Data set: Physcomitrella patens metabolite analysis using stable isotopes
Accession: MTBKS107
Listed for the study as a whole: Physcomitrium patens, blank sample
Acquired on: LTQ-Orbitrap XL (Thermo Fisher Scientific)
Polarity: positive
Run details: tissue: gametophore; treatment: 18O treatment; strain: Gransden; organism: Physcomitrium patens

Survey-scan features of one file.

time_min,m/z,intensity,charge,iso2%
5.63,277.139,5.6e4,-,-
5.63,528.132,3.4e4,-,-
5.63,219.027,2.7e4,-,-
5.63,329.003,2.4e4,-,-
5.63,181.071,2.4e4,-,-
5.66,189.135,1.0e5,-,-
5.66,231.038,8.4e4,-,-
5.66,216.063,6.3e4,-,-
5.66,150.076,6.0e4,-,-
5.66,273.037,4.3e4,-,-
5.66,336.080,2.8e4,-,-
5.66,198.097,2.5e4,-,-
5.66,239.935,2.4e4,-,-
5.66,277.032,2.1e4,-,-
5.66,106.056,1.9e4,-,-
5.66,207.005,1.6e4,-,-
5.69,392.915,1.5e5,-,-
5.69,391.182,1.5e5,-,-
5.69,630.995,1.2e5,-,-
5.69,196.095,1.1e5,-,-
5.69,533.018,9.3e4,-,-
5.69,359.014,9.2e4,-,-
5.69,399.981,8.6e4,-,-
5.69,239.087,8.4e4,-,-
5.69,435.041,7.1e4,-,-
5.69,560.029,7.0e4,-,-
5.69,658.006,6.8e4,-,-
5.69,329.998,6.6e4,-,-
5.69,490.892,5.4e4,-,-
5.69,266.098,5.3e4,-,-
5.69,156.042,4.5e4,-,-
5.69,348.857,3.8e4,-,-
5.69,446.834,3.7e4,-,-
5.69,364.075,3.2e4,-,-
5.69,311.964,2.8e4,-,-
5.69,409.941,2.7e4,-,-
5.69,337.064,2.6e4,-,-
5.69,441.100,2.6e4,-,-
5.69,578.870,2.0e4,-,-
5.71,147.071,1.5e5,-,-
5.71,561.013,9.8e4,-,-
5.71,279.130,8.9e4,-,-
5.71,463.036,8.6e4,-,-
5.71,427.975,8.2e4,-,-
5.71,658.990,7.5e4,-,-
5.71,147.065,7.3e4,-,-
5.71,671.038,6.2e4,-,-
5.71,573.061,6.1e4,-,-
5.71,525.952,5.9e4,-,-
5.71,100.988,5.8e4,-,-
5.71,644.027,5.8e4,-,-
5.71,475.084,5.6e4,-,-
5.71,546.049,5.3e4,-,-
5.71,147.088,5.3e4,-,-
5.71,437.117,4.7e4,-,-
5.71,364.064,3.6e4,-,-
5.71,416.873,3.4e4,-,-
5.71,104.105,3.3e4,-,-
5.71,282.050,3.1e4,-,-
5.71,448.073,3.0e4,-,-
5.71,445.826,2.9e4,-,-
5.71,465.931,2.3e4,-,-
5.71,578.575,1.6e4,-,-
5.74,378.091,1.5e5,-,-
5.74,574.044,1.4e5,-,-
5.74,476.068,1.1e5,-,-
5.74,769.998,1.1e5,-,-
5.74,1027.077,9.7e4,-,-
5.74,245.053,7.8e4,-,-
5.74,267.082,7.8e4,-,-
5.74,881.007,7.8e4,-,-
5.74,1014.046,7.4e4,-,-
5.74,867.976,6.5e4,-,-
5.74,428.119,6.2e4,-,-
5.74,130.052,6.1e4,-,-
5.74,441.007,5.9e4,-,-
5.74,101.071,5.9e4,-,-
5.74,478.963,5.8e4,-,-
5.74,130.047,5.5e4,-,-
5.74,818.092,5.4e4,-,-
5.74,365.059,5.3e4,-,-
5.74,526.096,4.7e4,-,-
5.74,104.109,4.2e4,-,-
5.74,569.159,3.7e4,-,-
5.74,576.939,3.5e4,-,-
5.74,197.725,3.2e4,-,-
5.74,134.038,2.8e4,-,-
5.74,188.640,2.6e4,-,-
5.74,188.637,2.5e4,-,-
5.74,817.108,2.5e4,-,-
5.74,378.081,2.5e4,-,-
5.74,291.130,2.4e4,-,-
5.74,188.612,2.4e4,-,-
5.74,134.052,2.3e4,-,-
5.74,578.688,2.3e4,-,-
5.74,489.192,2.2e4,-,-
5.74,428.213,2.2e4,-,-
5.74,188.608,2.1e4,-,-
5.74,130.056,2.1e4,-,-
5.74,689.872,2.0e4,-,-
5.74,578.759,1.9e4,-,-
5.74,578.749,1.7e4,-,-
5.74,556.127,1.7e4,-,-
5.77,713.131,1.3e5,1,-
5.77,147.085,1.2e5,-,-
5.77,391.113,8.8e4,-,-
5.77,177.087,6.3e4,-,-
5.77,380.986,6.3e4,-,-
5.77,147.089,5.7e4,-,-
5.77,700.100,5.7e4,-,-
5.77,147.064,5.4e4,-,-
5.77,147.090,5.1e4,-,-
5.77,188.032,5.1e4,-,-
5.77,147.062,4.7e4,-,-
5.77,330.142,4.7e4,-,-
5.77,723.009,4.1e4,-,-
5.77,350.085,3.8e4,-,-
5.77,130.054,3.6e4,-,-
5.77,625.032,3.6e4,-,-
5.77,859.201,3.4e4,-,-
5.77,188.631,3.3e4,-,-
5.77,811.108,3.0e4,-,-
5.77,147.284,2.9e4,-,-
5.77,188.626,2.9e4,-,-
5.77,188.634,2.9e4,-,-
5.77,188.619,2.8e4,-,-
5.77,530.054,2.8e4,-,-
5.77,188.644,2.7e4,-,-
5.77,188.623,2.6e4,-,-
5.77,377.095,2.5e4,-,-
5.77,188.615,2.4e4,-,-
5.77,147.119,2.4e4,-,-
5.77,236.124,2.3e4,-,-
5.77,146.869,2.3e4,-,-
5.77,396.949,2.2e4,-,-
5.77,687.058,2.2e4,-,-
5.77,130.043,2.1e4,-,-
5.77,197.721,2.0e4,-,-
5.77,188.647,1.9e4,-,-
5.77,578.811,1.9e4,-,-
5.77,193.930,1.8e4,-,-
5.77,188.604,1.8e4,-,-
5.77,578.797,1.7e4,-,-
5.77,188.651,1.7e4,-,-
5.77,147.037,1.6e4,-,-
5.80,275.124,1.1e5,-,-
5.80,665.039,8.4e4,1,-
5.80,560.065,4.6e4,-,-
5.80,527.055,3.9e4,-,-
5.80,253.103,3.7e4,-,-
5.80,465.138,3.5e4,-,-
5.80,667.240,3.3e4,-,-
5.80,417.046,3.2e4,-,-
5.80,238.928,3.2e4,-,-
5.80,611.208,3.1e4,-,-
5.80,584.089,2.8e4,-,-
5.80,763.016,2.7e4,-,-
5.80,273.119,2.5e4,-,-
5.80,578.734,2.3e4,-,-
5.80,231.026,2.2e4,-,-
5.80,277.128,1.9e4,-,-
5.82,185.032,1.3e5,-,-
5.82,502.156,1.3e5,-,-
5.82,121.069,7.7e4,-,-
5.82,600.133,6.4e4,-,-
5.82,380.095,5.9e4,-,-
5.82,686.120,3.8e4,-,-
5.82,404.179,3.8e4,-,-
5.82,218.042,3.5e4,-,-
5.82,306.058,3.2e4,-,-
5.82,319.069,2.3e4,-,-
5.82,567.063,1.7e4,-,-
5.85,459.150,1.2e5,-,-
5.85,361.173,1.0e5,-,-
5.85,393.127,8.9e4,-,-
5.85,187.000,8.7e4,-,-
5.85,405.009,7.4e4,-,-
5.85,670.125,4.8e4,-,-
5.85,366.116,3.6e4,-,-
5.85,394.043,3.5e4,-,-
5.85,282.118,3.2e4,-,-
5.85,356.087,2.8e4,-,-
5.85,252.108,2.7e4,-,-
5.85,290.064,2.7e4,-,-
5.85,364.100,2.7e4,-,-
5.85,104.075,2.6e4,-,-
5.85,172.170,1.7e4,-,-
5.88,294.130,1.4e5,-,-
5.88,176.102,1.2e5,-,-
5.88,350.121,1.1e5,-,-
5.88,296.066,4.4e4,-,-
5.88,267.119,3.5e4,-,-
5.88,494.348,3.4e4,-,-
5.88,246.037,3.2e4,-,-
5.88,476.161,3.0e4,-,-
5.88,377.024,2.9e4,-,-
5.88,503.172,1.8e4,-,-
5.88,351.078,1.8e4,-,-
5.88,578.850,1.6e4,-,-
5.91,238.049,1.3e5,-,-
5.91,284.134,1.0e5,-,-
5.91,148.056,9.4e4,-,-
5.91,134.081,8.9e4,-,-
5.91,714.115,6.7e4,1,-
5.91,334.053,6.4e4,-,-
5.91,460.166,6.2e4,-,-
5.91,503.140,6.0e4,-,-
5.91,393.081,5.7e4,-,-
5.91,186.016,5.4e4,-,-
5.91,300.129,4.9e4,-,-
5.91,491.067,4.9e4,-,-
5.91,148.050,4.9e4,-,-
5.91,393.090,4.8e4,-,-
5.91,258.105,4.6e4,-,-
5.91,148.073,4.5e4,-,-
5.91,327.140,4.4e4,-,-
5.91,148.048,4.4e4,-,-
5.91,258.116,4.3e4,-,-
5.91,104.073,4.0e4,-,-
5.91,408.090,3.9e4,-,-
5.91,258.104,3.7e4,-,-
5.91,357.250,3.5e4,-,-
5.91,498.131,3.0e4,-,-
5.91,285.014,2.2e4,-,-
5.91,466.123,2.2e4,-,-
5.91,455.080,2.1e4,-,-
5.91,668.224,1.9e4,-,-
5.91,578.700,1.8e4,-,-
5.91,158.961,1.8e4,-,-
5.91,104.064,1.8e4,-,-
5.91,578.768,1.7e4,-,-
5.91,644.180,1.7e4,-,-
5.93,506.172,6.3e4,-,-
5.93,608.089,5.5e4,-,-
5.93,374.129,5.0e4,-,-
5.93,149.057,4.6e4,-,-
5.93,279.988,4.5e4,-,-
5.93,755.142,3.9e4,-,-
5.93,426.101,3.8e4,-,-
5.93,113.000,3.2e4,-,-
5.93,556.164,2.9e4,-,-
5.93,710.235,2.6e4,-,-
5.93,449.117,2.4e4,-,-
5.93,339.092,2.3e4,-,-
5.93,270.967,2.1e4,-,-
5.93,570.143,1.9e4,-,-
5.93,609.999,1.8e4,-,-
5.93,475.177,1.8e4,-,-
5.93,538.338,1.8e4,-,-
5.96,148.064,1.3e5,-,-
5.96,148.053,6.6e4,-,-
5.96,148.067,6.2e4,-,-
5.96,294.003,4.1e4,-,-
5.96,508.188,3.4e4,-,-
5.96,409.157,3.2e4,-,-
5.96,812.231,3.0e4,-,-
5.96,451.030,2.9e4,-,-
5.96,263.101,2.6e4,-,-
5.96,409.111,2.5e4,-,-
5.96,381.035,2.4e4,-,-
5.96,148.083,2.3e4,-,-
5.96,314.108,2.1e4,-,-
5.96,148.043,1.9e4,-,-
5.96,177.100,1.6e4,-,-
5.99,378.161,8.1e4,-,-
5.99,309.129,7.8e4,1,-
5.99,148.066,7.7e4,-,-
5.99,148.054,7.7e4,-,-
5.99,512.022,7.6e4,-,-
5.99,504.041,7.1e4,-,-
5.99,478.126,7.0e4,-,-
5.99,513.031,6.6e4,-,-
5.99,296.134,5.7e4,-,-
5.99,249.108,5.3e4,-,-
5.99,166.053,4.4e4,-,-
5.99,399.090,3.2e4,-,-
5.99,483.069,3.2e4,-,-
5.99,221.113,2.9e4,-,-
5.99,442.167,2.6e4,-,-
5.99,225.016,2.1e4,-,-
5.99,405.198,2.0e4,-,-
5.99,302.064,1.9e4,-,-
5.99,561.099,1.9e4,-,-
5.99,405.098,1.8e4,-,-
5.99,214.082,1.8e4,-,-
5.99,286.113,1.8e4,-,-
6.02,332.648,1.5e5,-,-
6.02,361.134,1.5e5,-,-
6.02,380.107,1.4e5,2,-
6.02,564.214,7.7e4,-,-
6.02,290.076,7.1e4,2,-
6.02,388.595,6.6e4,2,-
6.02,372.119,6.6e4,-,-
6.02,203.103,4.9e4,-,-
6.02,282.087,4.3e4,-,-
6.02,181.071,3.9e4,-,-
6.02,506.045,3.8e4,-,-
6.02,370.074,3.5e4,-,-
6.02,470.139,3.3e4,-,-
6.02,492.192,3.2e4,-,-
6.02,228.544,3.1e4,-,-
6.02,203.053,2.9e4,-,-
6.02,489.115,2.9e4,-,-
6.02,367.064,2.6e4,-,-
6.02,304.168,2.5e4,-,-
6.02,280.085,1.9e4,-,-
6.02,325.982,1.9e4,-,-
6.05,175.119,1.2e5,-,-
6.05,255.108,8.1e4,-,-
6.05,153.083,6.6e4,-,-
6.05,208.030,6.0e4,-,-
6.05,183.086,5.0e4,-,-
6.05,179.055,4.5e4,-,-
6.05,594.109,4.3e4,-,-
6.05,200.044,3.7e4,-,-
6.05,402.129,3.6e4,-,-
6.05,130.083,3.6e4,-,-
6.05,455.116,3.3e4,-,-
6.05,305.159,3.2e4,-,-
6.05,144.573,2.7e4,-,-
6.05,515.137,2.5e4,-,-
6.05,231.097,2.2e4,-,-
6.05,814.283,1.9e4,-,-
6.05,266.123,1.8e4,-,-
6.05,214.092,1.8e4,-,-
6.08,604.220,7.0e4,-,-
6.08,205.082,5.4e4,-,-
6.08,469.120,5.1e4,-,-
6.08,206.102,5.0e4,-,-
6.08,223.081,4.9e4,-,-
6.08,345.139,4.7e4,-,-
6.08,323.977,4.1e4,-,-
6.08,159.025,3.8e4,-,-
6.08,158.003,3.7e4,-,-
6.08,174.100,3.3e4,-,-
6.08,280.996,3.2e4,-,-
6.08,323.097,2.9e4,-,-
6.08,150.020,2.8e4,-,-
6.08,251.034,2.5e4,-,-
6.08,341.108,2.5e4,-,-
6.08,305.087,2.4e4,-,-
6.08,251.062,2.4e4,-,-
6.08,237.097,2.2e4,-,-
6.08,258.118,1.9e4,-,-
6.08,346.134,1.7e4,-,-
6.08,247.140,1.7e4,-,-
6.11,523.187,1.5e5,1,-
6.11,783.217,1.2e5,1,-
6.11,221.066,1.2e5,-,-
6.11,358.134,8.2e4,-,-
6.11,684.256,8.0e4,1,-
6.11,379.088,6.8e4,-,-
6.11,576.098,5.9e4,-,-
6.11,476.161,5.1e4,-,-
6.11,462.182,5.0e4,-,-
6.11,577.209,4.6e4,-,-
6.11,376.145,4.5e4,-,-
6.11,365.105,4.2e4,-,-
6.11,446.187,4.2e4,-,-
6.11,289.057,3.9e4,-,-
6.11,325.120,3.7e4,-,-
6.11,448.166,3.3e4,-,-
6.11,279.119,3.2e4,-,-
6.11,315.103,3.2e4,-,-
6.11,489.193,3.1e4,-,-
6.11,547.145,3.0e4,-,-
6.11,529.117,2.9e4,-,-
6.11,277.032,2.9e4,-,-
6.11,420.161,2.7e4,-,-
6.11,176.092,2.5e4,-,-
6.11,590.265,2.3e4,-,-
6.11,432.171,2.2e4,-,-
6.11,700.251,2.2e4,-,-
6.11,207.086,2.2e4,-,-
6.11,113.023,2.2e4,-,-
6.14,135.040,1.4e5,-,-
6.14,459.146,8.9e4,-,-
6.14,723.196,8.7e4,1,-
6.14,207.585,8.6e4,-,-
6.14,310.113,6.0e4,-,-
6.14,118.086,5.6e4,-,-
6.14,581.193,4.8e4,-,-
6.14,593.215,4.2e4,-,-
6.14,239.076,3.8e4,-,-
6.14,250.092,3.0e4,-,-
6.14,185.044,2.9e4,-,-
6.14,1044.383,2.7e4,-,-
6.14,297.093,2.6e4,-,-
6.14,410.037,2.4e4,-,-
6.14,688.248,2.4e4,-,-
6.14,563.182,2.4e4,-,-
6.14,598.219,2.3e4,-,-
6.14,229.130,1.7e4,-,-
6.14,402.161,1.7e4,-,-
6.18,177.060,1.0e5,-,-
6.18,203.150,8.8e4,-,-
6.18,153.076,8.0e4,-,-
6.18,557.134,7.2e4,-,-
6.18,324.115,7.1e4,-,-
6.18,177.068,7.0e4,-,-
